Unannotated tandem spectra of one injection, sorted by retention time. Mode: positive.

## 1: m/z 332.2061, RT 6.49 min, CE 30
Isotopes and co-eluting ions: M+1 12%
strong (>30%): 287.0810 177.0681
medium (5-30%): 169.0869 98.9845 97.0055
weak (<5%): 251.1284 214.9588 123.0803 71.8917 58.0659

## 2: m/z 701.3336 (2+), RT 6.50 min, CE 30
strong (>30%): 1171.5480 1170.5570 1142.5464 985.4690 813.4081 698.3804 585.2972 232.1304 133.0615
medium (5-30%): 986.4717

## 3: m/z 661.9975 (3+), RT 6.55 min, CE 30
strong (>30%): 567.2953 276.1344 248.1617 216.1353 165.1022
medium (5-30%): 1375.6410 618.0483 212.6107 196.0039 182.7107

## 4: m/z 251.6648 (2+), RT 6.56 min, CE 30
strong (>30%): 129.1024 86.0970
medium (5-30%): 389.2429 261.1454 242.1873 206.1183 148.0598 98.9845 87.1005 84.0814

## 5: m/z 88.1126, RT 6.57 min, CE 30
strong (>30%): 70.0662
medium (5-30%): 72.9988
weak (<5%): 72.0451 71.0692 69.0706 68.0503 56.0506

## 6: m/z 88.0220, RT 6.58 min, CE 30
strong (>30%): 70.0662
medium (5-30%): 72.9988 69.0707
weak (<5%): 68.0503 56.0506

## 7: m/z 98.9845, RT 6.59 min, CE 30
strong (>30%): 98.9845
weak (<5%): 83.0861 81.0340 71.0499 70.0662 56.0502 55.0551 53.0398

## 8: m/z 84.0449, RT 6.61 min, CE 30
strong (>30%): 84.0454
medium (5-30%): 56.0506
weak (<5%): 56.9655 55.0552

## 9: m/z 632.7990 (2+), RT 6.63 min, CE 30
strong (>30%): 957.4627 886.4023 629.3110 479.2401 429.7090 280.1289 263.1019 246.0764 152.0571 120.0811

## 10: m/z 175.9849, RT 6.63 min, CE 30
strong (>30%): 130.0326 88.0221
medium (5-30%): 161.9709 132.9670 131.0359 117.9800 116.9729 115.9643 114.9570
weak (<5%): 84.9603

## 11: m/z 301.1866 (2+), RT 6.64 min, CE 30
strong (>30%): 488.2810 86.0970
medium (5-30%): 489.2848 417.2465 375.1990 304.1617 271.1750 157.1336 133.0865 89.0605

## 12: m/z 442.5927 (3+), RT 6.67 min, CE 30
strong (>30%): 598.8367 598.3351 442.5967 175.1203
medium (5-30%): 585.8336 576.8348 576.3350 562.8134 157.1335 112.0870

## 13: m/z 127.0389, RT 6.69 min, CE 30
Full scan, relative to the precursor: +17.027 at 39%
strong (>30%): 127.0393
medium (5-30%): 113.0191 109.0290 82.0656 81.0707
weak (<5%): 119.9402 84.9604 84.0819 51.9053

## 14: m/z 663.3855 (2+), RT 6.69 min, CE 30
strong (>30%): 655.3793 654.8867 654.3781 645.8717 175.1200
medium (5-30%): 663.3921 646.3723 642.3835 633.3679 576.3362

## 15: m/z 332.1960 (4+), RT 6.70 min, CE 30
strong (>30%): 404.9016 287.0816 177.0684
medium (5-30%): 562.8132 520.2913 519.7964 498.2859 405.2338 387.1970 175.1200

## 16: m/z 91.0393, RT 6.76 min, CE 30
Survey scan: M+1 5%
strong (>30%): 72.0817
medium (5-30%): 77.0415 73.0852 70.0662 59.0308
weak (<5%): 65.0394 52.0258

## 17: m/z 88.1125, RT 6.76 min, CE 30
strong (>30%): 70.0661
medium (5-30%): 72.9986
weak (<5%): 72.0451 71.0692 69.0706 68.0503 56.0506

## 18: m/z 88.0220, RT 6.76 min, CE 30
strong (>30%): 70.0662
medium (5-30%): 72.9987 69.0706
weak (<5%): 68.0503 56.0506

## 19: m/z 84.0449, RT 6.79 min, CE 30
strong (>30%): 84.0454
medium (5-30%): 56.0502
weak (<5%): 71.9530 55.0551

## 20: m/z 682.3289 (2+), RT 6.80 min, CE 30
strong (>30%): 1009.4321 129.1023
medium (5-30%): 1123.5126 1122.5184 1010.4404 922.3878 836.3627 835.3634 355.2374 337.2248

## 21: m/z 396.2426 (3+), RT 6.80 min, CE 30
strong (>30%): 677.3655 676.3702 185.1642 129.1023 86.0969
medium (5-30%): 875.4904 804.4548 283.1774 143.0816 84.0812

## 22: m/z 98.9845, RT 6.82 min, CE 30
strong (>30%): 98.9845
weak (<5%): 72.9502 71.0499 70.0662 57.0051 56.0586 55.0551

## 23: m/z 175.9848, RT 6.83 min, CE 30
strong (>30%): 130.0326 88.0221
medium (5-30%): 161.9710 132.9668 117.9799 116.9728 115.9642 114.9570
weak (<5%): 161.0093 131.0360

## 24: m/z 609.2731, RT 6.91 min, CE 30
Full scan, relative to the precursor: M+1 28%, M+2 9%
strong (>30%): 228.1343 72.0817
medium (5-30%): 359.1736 263.0898 251.1049 235.0937 211.1076 187.0905 117.1025 104.0534

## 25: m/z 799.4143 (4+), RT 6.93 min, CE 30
strong (>30%): 732.4228 731.4294 703.4262 400.1436
medium (5-30%): 965.5211 942.4672 668.8696 660.8527 618.3410 483.2736

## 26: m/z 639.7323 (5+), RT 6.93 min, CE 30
strong (>30%): 732.4267 731.4254 703.4318 618.3367 613.3246 400.1445 235.1171
medium (5-30%): 619.3325 531.3109 414.1355

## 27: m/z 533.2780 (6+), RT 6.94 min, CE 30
strong (>30%): 731.4126 618.3251 599.2796 527.2457 472.2412 420.2780 400.1444 256.1779 231.1243 228.1834

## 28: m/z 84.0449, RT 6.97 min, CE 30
strong (>30%): 84.0454
medium (5-30%): 56.0506
weak (<5%): 71.9524 70.8883 56.9655 55.0552 53.0028

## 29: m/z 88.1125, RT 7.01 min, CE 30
strong (>30%): 70.0661
medium (5-30%): 72.9987
weak (<5%): 72.0451 71.0692 69.0706 68.0503 56.0506

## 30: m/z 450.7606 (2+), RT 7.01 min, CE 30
strong (>30%): 129.1020 86.0968 72.0816
medium (5-30%): 460.2496 275.1702 215.1025 200.1387 187.1079 169.0974 69.9251

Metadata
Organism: Homo sapiens
Instrument: Agilent 6545 QTOF
Sample: material: breast cancer cells; extract: 80% methanol; genotype: KDM2B knockdown (shKDM2B); strain: MDA-MB-231; chromatography: Reversed phase; Agilent InfityLab Poroshell 120 SB-C18 (100 x 2.1mm, 2.7um)
Title: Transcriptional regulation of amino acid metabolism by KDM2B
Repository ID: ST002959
